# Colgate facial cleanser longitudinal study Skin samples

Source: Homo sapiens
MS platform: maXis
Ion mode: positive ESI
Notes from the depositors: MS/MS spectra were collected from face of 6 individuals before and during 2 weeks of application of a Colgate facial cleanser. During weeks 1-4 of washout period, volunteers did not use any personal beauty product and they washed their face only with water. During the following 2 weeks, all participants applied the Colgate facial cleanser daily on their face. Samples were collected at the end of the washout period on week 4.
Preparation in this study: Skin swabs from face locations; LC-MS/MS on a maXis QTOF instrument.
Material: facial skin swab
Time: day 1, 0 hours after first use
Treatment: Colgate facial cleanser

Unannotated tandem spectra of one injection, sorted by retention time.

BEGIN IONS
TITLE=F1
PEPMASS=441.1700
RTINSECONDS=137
441.174 100
439.266 7
439.220 6
438.237 6
422.221 8
421.230 7
332.141 6
311.103 8
292.127 7
285.195 6
266.061 6
265.117 6
229.050 6
215.121 6
212.074 6
207.098 6
203.048 5
195.089 8
171.067 7
169.012 9
110.071 6
99.043 8
END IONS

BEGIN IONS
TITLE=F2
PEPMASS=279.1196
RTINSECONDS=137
279.121 100
277.202 15
274.136 16
273.141 18
262.158 21
261.063 13
243.153 21
235.091 13
221.071 16
219.095 15
205.078 14
195.097 22
192.092 12
182.151 23
181.089 25
178.074 15
174.090 18
165.125 15
161.055 12
158.090 15
139.047 16
107.087 22
END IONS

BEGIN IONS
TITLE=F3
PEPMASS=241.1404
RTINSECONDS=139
241.142 100
239.091 10
235.039 7
225.105 7
220.010 4
205.186 6
199.097 8
197.123 8
179.043 8
103.034 4
97.064 8
END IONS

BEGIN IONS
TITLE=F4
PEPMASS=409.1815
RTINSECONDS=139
409.183 100
407.234 7
391.200 6
389.243 6
389.200 5
384.225 5
373.121 6
349.177 6
340.225 7
317.199 6
311.192 7
295.061 5
278.162 9
261.160 5
251.123 7
243.060 6
233.084 5
217.095 7
173.117 6
118.942 9
106.024 8
87.041 7
END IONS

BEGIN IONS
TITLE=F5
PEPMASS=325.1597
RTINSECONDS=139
325.163 100
323.181 11
323.146 28
321.222 9
308.218 15
306.135 13
303.084 8
294.185 11
291.161 12
290.174 15
287.106 10
285.083 11
263.145 8
241.074 7
239.089 15
208.097 12
192.083 11
189.131 14
172.993 7
171.044 12
164.077 10
126.093 15
END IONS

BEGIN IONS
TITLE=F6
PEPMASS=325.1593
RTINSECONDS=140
325.162 100
323.253 11
323.146 38
309.244 9
309.194 13
307.161 17
303.119 11
295.125 8
285.263 8
281.134 9
267.267 10
267.114 8
266.102 8
260.090 8
249.267 8
241.096 10
229.129 10
201.161 10
197.084 9
139.052 17
130.107 13
116.068 10
END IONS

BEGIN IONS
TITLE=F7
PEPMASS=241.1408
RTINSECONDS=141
241.142 100
239.125 5
225.119 4
223.132 8
219.143 2
219.056 11
207.132 5
201.187 5
197.113 9
177.083 6
165.077 6
162.099 4
161.099 12
110.102 6
109.061 8
103.064 11
100.073 5
END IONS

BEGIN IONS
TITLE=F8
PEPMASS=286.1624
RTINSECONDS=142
286.164 100
284.181 27
284.143 20
267.156 21
261.158 19
255.111 17
249.106 22
243.233 30
231.132 16
216.032 22
213.110 38
212.124 33
209.114 27
207.100 19
198.129 18
198.108 22
172.059 71
165.089 19
158.076 20
155.974 22
143.109 16
132.102 18
END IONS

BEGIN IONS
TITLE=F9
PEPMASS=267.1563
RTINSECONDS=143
267.155 100
265.137 24
251.129 5
249.219 7
249.149 6
249.109 26
231.136 6
227.088 12
221.156 11
218.099 9
209.184 6
209.118 11
209.082 9
195.094 6
191.119 7
191.069 9
171.074 8
167.102 9
166.099 10
115.039 10
103.073 5
85.099 9
END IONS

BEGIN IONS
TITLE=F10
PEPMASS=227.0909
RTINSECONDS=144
209.145 18
209.119 16
209.084 26
205.970 17
188.966 16
187.014 18
182.086 18
178.053 12
177.054 100
176.984 26
170.107 17
167.145 24
167.068 56
155.065 45
143.102 18
140.041 17
125.057 24
114.969 19
111.117 19
105.027 22
99.040 17
95.045 20
END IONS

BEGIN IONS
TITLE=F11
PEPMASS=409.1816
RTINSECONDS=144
409.182 100
407.177 8
386.246 8
369.135 13
325.092 9
300.092 10
278.158 6
269.093 10
265.108 8
262.918 8
253.105 11
252.113 9
251.123 12
249.118 11
247.122 6
225.107 13
223.099 12
211.058 13
208.127 8
177.054 8
167.067 10
124.039 10
END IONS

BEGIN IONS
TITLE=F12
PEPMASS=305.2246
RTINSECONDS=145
305.223 100
303.160 7
303.104 10
303.071 12
287.086 11
286.280 8
286.059 12
269.136 15
211.066 11
205.084 13
177.121 13
165.068 15
160.088 12
154.976 10
151.149 12
139.037 2
95.048 12
END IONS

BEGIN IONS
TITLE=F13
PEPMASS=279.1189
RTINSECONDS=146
279.117 100
268.079 37
261.134 27
251.086 26
246.986 21
243.154 28
243.111 19
238.105 17
237.028 39
234.129 31
233.166 22
225.007 29
220.981 29
217.146 20
191.077 34
189.125 15
181.117 17
169.049 27
120.081 39
86.092 17
END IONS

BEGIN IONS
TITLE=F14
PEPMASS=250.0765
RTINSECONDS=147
250.079 87
241.035 51
231.094 38
224.072 40
219.101 58
215.145 47
215.103 60
204.084 100
204.028 41
198.063 54
193.083 40
182.997 47
177.001 46
175.014 50
170.992 49
169.063 56
160.083 40
157.063 46
107.046 74
105.071 53
98.033 47
95.081 47
END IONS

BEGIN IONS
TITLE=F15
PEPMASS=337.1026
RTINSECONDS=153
337.102 100
335.215 6
335.186 8
335.146 4
331.211 3
321.200 3
302.998 3
291.048 4
287.903 3
285.072 4
271.011 3
255.141 3
211.123 4
209.116 3
203.074 4
202.135 3
201.086 3
196.124 5
194.080 3
179.086 4
139.050 5
121.104 3
END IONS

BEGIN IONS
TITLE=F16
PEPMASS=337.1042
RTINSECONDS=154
337.102 100
335.191 7
319.155 4
317.256 4
316.128 4
301.164 3
296.120 4
295.129 4
291.142 4
278.134 4
275.085 3
269.073 3
256.058 4
240.141 4
199.177 4
194.071 3
183.063 5
181.125 4
167.106 4
157.077 4
151.108 3
121.037 3
END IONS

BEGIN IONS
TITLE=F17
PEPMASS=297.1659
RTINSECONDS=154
297.165 100
295.154 7
295.125 5
291.110 6
284.039 6
279.186 6
279.126 7
275.261 8
275.230 8
262.156 5
259.092 5
203.111 5
187.070 6
185.068 6
171.079 5
161.094 7
155.030 5
142.075 5
140.060 7
135.044 5
133.103 5
133.050 5
END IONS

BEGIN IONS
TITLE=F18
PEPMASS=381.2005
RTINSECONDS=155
381.201 100
379.211 12
379.173 13
363.192 28
361.166 11
360.189 10
357.232 10
311.104 13
300.172 10
245.132 16
237.103 14
227.092 10
219.103 10
209.158 10
205.117 11
197.084 10
181.050 13
163.072 10
159.050 12
139.054 10
125.055 12
110.070 15
END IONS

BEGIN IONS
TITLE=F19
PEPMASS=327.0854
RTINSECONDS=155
327.087 100
325.162 20
313.103 4
311.168 5
309.083 5
285.276 4
258.047 6
205.052 10
189.054 12
188.071 5
177.057 9
176.040 6
175.040 56
167.033 9
163.103 4
163.066 7
163.041 4
153.057 4
143.084 4
137.095 4
123.118 5
122.027 5
END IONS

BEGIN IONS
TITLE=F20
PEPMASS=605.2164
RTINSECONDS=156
605.224 100
603.243 6
569.333 6
519.220 6
428.202 7
365.167 7
337.106 6
325.159 8
323.143 17
305.040 6
300.053 6
298.077 6
279.116 7
275.127 6
271.108 7
269.132 7
249.109 8
245.089 6
237.106 5
210.166 7
167.067 5
115.040 7
END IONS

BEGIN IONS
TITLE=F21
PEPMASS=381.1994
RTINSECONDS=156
381.201 100
379.173 9
363.197 30
347.184 8
338.123 7
327.079 7
323.140 12
321.159 12
295.185 11
283.124 8
279.115 9
249.107 9
231.136 8
211.089 7
197.075 19
193.092 15
185.058 10
181.119 10
177.051 8
167.101 8
159.076 10
112.081 11
END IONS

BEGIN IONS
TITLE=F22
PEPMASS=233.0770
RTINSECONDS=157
233.079 100
231.123 20
199.128 8
192.955 9
192.097 9
181.118 20
143.101 10
142.122 14
END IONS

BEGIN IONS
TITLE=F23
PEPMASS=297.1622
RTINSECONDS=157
297.165 100
295.147 7
295.097 9
288.193 9
279.153 13
279.135 15
277.119 13
275.251 13
239.244 7
221.226 13
213.093 9
197.053 7
183.132 7
181.051 7
177.087 10
175.147 6
149.056 13
148.082 7
139.070 8
108.023 10
107.044 8
99.041 6
END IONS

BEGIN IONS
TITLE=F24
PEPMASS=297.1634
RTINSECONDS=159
297.164 100
295.196 5
295.150 19
280.139 8
279.136 20
272.027 4
257.252 13
254.119 4
253.106 4
251.094 6
241.982 4
241.084 5
239.242 4
237.096 4
233.162 5
225.091 15
211.078 15
200.112 6
197.125 4
177.124 6
142.091 4
95.042 4
END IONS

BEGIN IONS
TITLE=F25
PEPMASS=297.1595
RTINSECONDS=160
295.202 13
295.139 27
279.954 15
279.136 100
275.250 20
257.246 18
254.137 16
241.089 13
225.134 16
223.156 15
213.096 14
209.096 15
206.151 13
200.077 16
199.070 15
175.143 14
167.064 23
161.095 19
152.070 14
151.075 18
117.068 21
107.051 13
END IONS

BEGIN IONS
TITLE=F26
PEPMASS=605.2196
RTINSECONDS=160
605.223 100
603.208 11
482.194 3
477.140 3
431.165 3
383.450 3
368.113 3
364.151 3
349.160 5
345.137 3
337.105 6
316.144 3
307.177 3
252.126 3
249.104 6
238.084 3
213.042 3
198.973 4
185.116 2
185.080 5
173.100 3
169.068 3
END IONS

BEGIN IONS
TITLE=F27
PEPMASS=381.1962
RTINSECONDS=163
381.199 100
379.173 15
364.185 12
363.182 17
361.169 11
346.183 11
345.173 19
345.138 15
332.980 11
327.143 12
269.143 11
262.151 10
233.085 10
223.094 15
207.070 13
201.091 11
200.024 11
182.052 13
181.051 14
165.067 11
143.107 11
141.087 12
END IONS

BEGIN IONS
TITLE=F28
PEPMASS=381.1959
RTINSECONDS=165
379.242 19
379.171 29
364.205 20
363.152 100
358.175 20
345.141 24
299.146 23
265.106 20
249.104 25
243.993 19
233.159 21
225.113 21
219.079 22
207.070 42
201.130 21
189.096 19
187.152 20
181.049 25
153.061 24
125.092 50
121.036 23
111.038 26
END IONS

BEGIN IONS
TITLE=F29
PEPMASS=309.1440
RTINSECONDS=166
309.141 100
307.150 17
307.098 7
301.157 10
291.129 23
289.142 7
262.173 8
261.122 11
257.148 8
249.110 8
235.091 9
233.114 7
230.897 7
189.119 13
187.107 7
184.098 9
181.051 11
148.064 7
140.045 10
134.035 9
129.106 9
95.082 9
END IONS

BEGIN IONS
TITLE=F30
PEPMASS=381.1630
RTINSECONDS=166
381.162 100
379.274 10
379.167 11
363.157 36
345.141 29
327.134 12
273.141 14
269.146 10
266.148 9
251.134 10
233.130 13
211.092 16
208.071 10
207.060 14
204.148 10
199.117 12
186.117 14
179.107 14
166.080 11
155.098 12
136.076 10
129.063 11
END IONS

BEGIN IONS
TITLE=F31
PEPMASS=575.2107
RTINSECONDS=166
575.216 100
573.222 20
567.275 6
557.193 5
450.202 5
431.164 7
413.134 6
369.090 5
365.136 8
328.218 5
321.141 5
311.147 5
273.109 4
265.109 6
263.283 5
255.000 9
249.104 5
233.114 5
211.136 6
200.073 6
179.033 5
166.088 6
END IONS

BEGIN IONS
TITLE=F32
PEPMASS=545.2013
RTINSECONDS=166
545.197 100
543.288 23
543.212 22
527.293 23
508.223 19
399.052 23
397.173 22
336.212 20
321.128 24
305.134 42
281.137 27
279.131 24
272.973 20
267.151 36
265.139 29
246.078 21
245.068 21
244.132 19
229.012 23
195.103 25
193.084 20
181.051 21
END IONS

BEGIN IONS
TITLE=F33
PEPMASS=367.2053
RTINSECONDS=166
367.210 100
365.202 39
365.136 23
355.101 9
349.199 11
331.188 12
331.154 7
329.192 12
309.169 11
265.132 10
254.158 7
254.118 12
253.115 9
235.099 8
221.099 7
217.139 7
205.087 8
137.074 8
121.035 11
99.045 12
95.051 12
86.094 9
END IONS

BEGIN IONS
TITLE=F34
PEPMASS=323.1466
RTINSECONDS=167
323.146 100
321.170 17
321.133 13
307.201 7
305.136 7
305.007 4
303.143 9
275.115 4
269.132 5
249.114 15
224.100 7
219.080 5
211.090 8
197.162 5
193.046 5
189.066 7
181.047 30
167.071 8
163.111 5
155.078 8
115.071 6
81.068 7
END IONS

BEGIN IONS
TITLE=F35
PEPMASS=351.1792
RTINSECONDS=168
351.180 100
349.285 7
349.203 9
349.159 17
335.167 7
333.130 7
314.172 14
290.168 10
281.148 11
257.188 11
251.103 8
250.071 7
247.131 8
242.061 8
241.124 11
238.123 10
192.066 9
183.049 9
167.070 13
165.088 9
159.117 9
133.094 8
END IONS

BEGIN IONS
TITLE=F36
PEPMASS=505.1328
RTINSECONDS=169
505.131 100
503.201 7
351.184 5
343.142 6
335.171 5
332.180 9
307.148 9
289.096 5
267.159 6
267.130 8
265.136 15
263.125 10
249.097 7
247.091 8
244.131 5
214.068 6
181.048 22
177.165 5
167.072 7
123.043 7
109.102 6
107.084 5
END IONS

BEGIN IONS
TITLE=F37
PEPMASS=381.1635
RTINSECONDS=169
379.178 53
364.217 29
363.158 36
346.147 27
335.143 34
333.127 33
306.287 25
261.075 29
247.093 34
247.046 32
233.117 100
229.117 24
221.124 31
208.075 30
207.064 75
200.067 27
198.984 30
181.048 46
178.058 27
169.105 25
159.084 23
99.042 32
END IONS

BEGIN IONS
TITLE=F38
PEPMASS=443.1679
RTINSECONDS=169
443.167 100
441.248 13
441.213 18
431.156 7
427.239 7
342.103 9
331.163 10
325.227 7
294.085 7
293.133 17
292.124 7
289.069 8
286.108 8
285.177 9
285.068 7
247.131 8
237.146 9
233.087 7
211.096 9
182.093 11
130.052 7
126.088 7
END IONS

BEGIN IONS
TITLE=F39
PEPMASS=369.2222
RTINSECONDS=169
369.223 95
367.207 100
367.179 73
352.076 10
351.208 8
350.196 7
315.196 7
309.179 12
291.188 8
267.155 8
264.075 7
255.105 8
241.110 8
215.111 9
205.160 10
189.123 11
176.115 8
175.073 7
172.063 10
153.091 7
145.048 7
141.055 12
END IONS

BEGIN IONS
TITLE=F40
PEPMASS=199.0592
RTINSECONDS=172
199.061 72
182.115 12
181.048 19
173.076 37
173.013 15
163.074 18
155.066 34
154.055 17
153.007 21
140.065 17
140.045 100
115.002 3
END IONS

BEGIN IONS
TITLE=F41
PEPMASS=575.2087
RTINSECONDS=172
575.212 100
445.167 4
365.160 5
329.083 5
321.132 5
317.126 6
303.085 6
300.931 6
287.085 4
281.140 6
277.150 6
248.086 4
242.054 4
235.097 5
216.055 5
184.105 4
183.100 10
182.052 5
181.051 4
155.080 4
139.070 6
128.076 5
END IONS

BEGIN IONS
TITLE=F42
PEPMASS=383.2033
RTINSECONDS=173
383.203 100
381.193 77
367.210 11
365.197 18
363.165 9
329.160 11
301.142 10
281.137 10
243.964 14
241.143 10
241.102 10
229.103 16
225.069 12
223.088 10
211.090 13
206.087 14
185.126 10
159.080 12
149.058 9
147.042 15
145.047 18
135.074 10
END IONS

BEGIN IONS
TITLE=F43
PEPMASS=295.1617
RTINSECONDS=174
295.162 100
293.209 7
293.148 8
279.135 8
277.122 10
259.103 7
253.127 7
253.091 11
249.106 9
237.089 18
233.117 12
230.077 7
219.206 10
219.075 9
196.003 7
178.069 8
167.090 6
147.080 8
139.050 12
125.096 9
121.029 7
99.043 6
END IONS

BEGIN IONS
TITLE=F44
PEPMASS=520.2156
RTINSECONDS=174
518.243 8
517.229 8
447.189 7
446.186 35
445.183 100
428.178 7
427.174 15
305.140 7
304.090 10
303.085 56
293.137 64
285.075 8
281.137 9
276.121 9
275.130 28
263.117 7
247.130 23
189.090 8
165.056 9
161.091 7
123.039 8
110.069 7
END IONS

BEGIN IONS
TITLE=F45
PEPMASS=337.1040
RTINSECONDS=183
337.102 100
335.214 7
335.181 6
335.146 10
307.993 5
287.126 7
279.262 6
274.102 7
270.999 6
265.141 7
263.092 7
257.997 5
254.117 7
219.141 6
215.142 7
191.024 7
175.081 8
167.119 6
145.085 8
141.003 8
97.066 11
93.073 6
END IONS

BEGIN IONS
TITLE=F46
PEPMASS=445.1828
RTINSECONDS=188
445.185 100
440.082 16
428.229 13
395.277 15
393.246 14
373.136 16
291.120 16
290.243 15
265.118 13
253.151 14
243.173 14
233.066 16
221.077 13
220.144 13
187.115 25
181.045 17
176.086 15
173.126 16
167.069 20
167.037 17
135.116 16
123.042 16
END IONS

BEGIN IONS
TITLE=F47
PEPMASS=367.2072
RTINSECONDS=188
367.206 100
365.188 18
365.144 13
351.254 5
350.188 5
320.183 4
315.207 5
309.162 13
295.127 6
291.124 6
267.141 5
241.030 6
225.077 6
199.065 6
187.110 4
179.065 7
157.081 5
149.097 5
132.098 5
120.079 6
101.057 9
99.040 6
END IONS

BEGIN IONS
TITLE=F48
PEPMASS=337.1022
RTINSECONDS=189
337.106 100
335.181 24
335.141 23
319.195 8
304.088 6
303.151 4
293.215 4
285.154 5
275.143 7
260.019 5
253.089 4
249.142 7
199.118 5
195.054 5
182.077 5
181.087 5
155.081 4
137.059 5
125.063 7
123.078 7
103.055 5
91.053 9
END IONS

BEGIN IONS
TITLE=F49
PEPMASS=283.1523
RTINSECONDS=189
283.149 100
281.169 25
272.187 7
272.148 11
270.091 12
265.146 8
261.129 8
253.079 25
249.145 23
248.237 7
247.246 9
239.166 10
221.094 7
219.169 7
219.143 9
207.138 30
195.102 7
141.094 11
133.066 10
111.113 8
107.083 10
105.031 12
END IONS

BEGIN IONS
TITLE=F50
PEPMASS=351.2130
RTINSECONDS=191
351.209 100
349.175 26
349.138 17
335.123 10
334.205 17
333.211 13
332.188 15
310.162 16
304.194 15
289.057 11
271.124 21
265.106 10
257.153 12
251.138 12
247.174 16
206.128 13
204.119 12
189.129 11
183.102 11
178.091 19
167.100 11
121.040 13
END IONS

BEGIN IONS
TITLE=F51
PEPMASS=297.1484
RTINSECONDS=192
295.156 37
280.147 26
279.193 18
279.136 100
278.151 21
261.130 27
257.251 44
255.229 20
237.087 21
223.075 59
211.070 35
199.071 17
191.105 19
185.091 15
182.073 14
181.050 22
167.085 16
165.066 18
146.070 19
127.079 22
119.050 14
98.975 15
END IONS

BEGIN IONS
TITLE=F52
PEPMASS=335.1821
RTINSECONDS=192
335.182 100
333.199 5
319.154 11
317.219 6
317.175 6
283.157 6
281.168 8
275.085 8
250.146 5
247.165 5
245.190 4
240.073 5
236.177 6
229.164 5
216.104 6
215.137 6
167.066 12
165.117 7
137.058 6
129.100 6
99.041 6
93.070 5
END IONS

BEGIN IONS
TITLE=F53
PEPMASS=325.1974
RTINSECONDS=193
323.174 100
323.107 25
309.203 56
291.200 23
285.130 25
282.030 23
280.175 25
279.138 23
263.151 26
259.052 26
241.029 23
237.025 45
225.146 21
220.108 24
217.071 23
193.080 21
181.055 69
163.069 23
149.093 33
137.084 23
133.062 31
123.038 21
END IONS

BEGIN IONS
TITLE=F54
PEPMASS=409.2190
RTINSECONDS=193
409.216 100
407.246 8
407.203 61
391.152 9
374.212 6
373.229 9
341.267 7
331.129 8
329.140 8
317.203 8
288.201 8
275.103 7
251.124 10
249.144 8
223.128 6
221.114 12
213.045 10
183.062 7
180.092 9
179.097 7
167.071 7
136.072 9
END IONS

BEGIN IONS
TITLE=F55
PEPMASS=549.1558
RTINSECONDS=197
549.159 100
546.293 5
439.311 5
365.141 5
338.198 7
338.110 16
337.201 10
337.106 55
336.146 6
319.155 6
282.139 6
269.042 5
257.940 5
249.092 7
239.038 6
233.075 19
192.083 5
182.059 7
181.051 6
161.061 7
149.064 5
137.051 6
END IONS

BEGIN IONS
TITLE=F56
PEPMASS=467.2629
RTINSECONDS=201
467.263 100
465.249 52
447.235 9
437.246 14
431.232 7
405.196 7
391.210 9
367.178 7
347.189 9
311.228 8
270.100 8
267.120 8
255.119 8
251.112 8
239.094 7
234.084 8
223.136 7
199.097 8
193.085 8
175.072 7
167.114 9
151.037 8
END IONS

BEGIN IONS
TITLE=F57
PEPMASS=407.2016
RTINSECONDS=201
405.186 87
390.193 56
356.185 44
353.113 50
349.188 48
309.125 46
257.014 43
249.100 100
237.124 58
234.144 53
233.075 72
201.124 57
193.090 69
187.086 75
183.097 46
181.090 43
177.103 58
155.109 58
150.092 65
149.081 44
145.058 43
83.047 58
END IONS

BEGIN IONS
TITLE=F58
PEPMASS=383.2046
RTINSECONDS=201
381.258 16
381.223 100
381.184 50
367.216 21
365.184 16
349.195 19
347.185 16
294.148 14
275.136 14
269.147 20
267.118 16
267.094 19
265.138 14
243.164 14
228.105 14
223.129 16
221.151 24
184.075 30
183.109 19
139.070 16
137.064 15
99.041 18
END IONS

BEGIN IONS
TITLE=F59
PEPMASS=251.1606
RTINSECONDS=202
251.158 100
233.212 2
233.145 18
194.125 8
189.103 8
119.081 9
81.069 8
END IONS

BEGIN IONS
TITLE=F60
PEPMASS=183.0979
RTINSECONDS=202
183.098 100
179.105 16
177.979 8
175.121 16
170.050 19
165.086 46
161.095 55
159.968 89
156.139 42
155.080 22
141.960 21
131.971 17
123.040 15
115.980 37
113.961 12
END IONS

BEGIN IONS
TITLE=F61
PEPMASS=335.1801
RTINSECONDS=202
335.180 100
333.219 6
333.173 11
324.159 5
322.248 5
308.137 5
307.088 6
284.164 6
257.098 5
254.187 5
251.145 4
221.077 9
220.140 4
212.950 5
206.118 5
205.059 7
178.134 7
177.068 8
176.070 7
151.069 5
127.078 5
107.088 7
END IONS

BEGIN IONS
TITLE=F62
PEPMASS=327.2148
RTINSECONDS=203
327.218 54
309.206 100
309.112 52
308.196 34
292.201 42
291.199 64
289.198 35
249.089 36
238.164 33
227.165 39
185.128 43
165.068 36
163.112 41
159.102 33
144.110 36
143.102 68
139.111 35
123.041 36
98.105 48
97.099 68
97.062 38
95.047 62
END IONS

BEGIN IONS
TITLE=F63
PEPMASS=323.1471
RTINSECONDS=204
323.149 100
321.165 62
321.141 15
278.181 20
265.100 19
258.122 17
249.103 24
232.180 25
224.111 16
210.107 15
209.093 21
203.139 15
203.084 21
201.095 15
178.084 14
177.121 20
173.099 18
163.082 19
147.117 23
143.111 26
97.062 24
83.082 22
END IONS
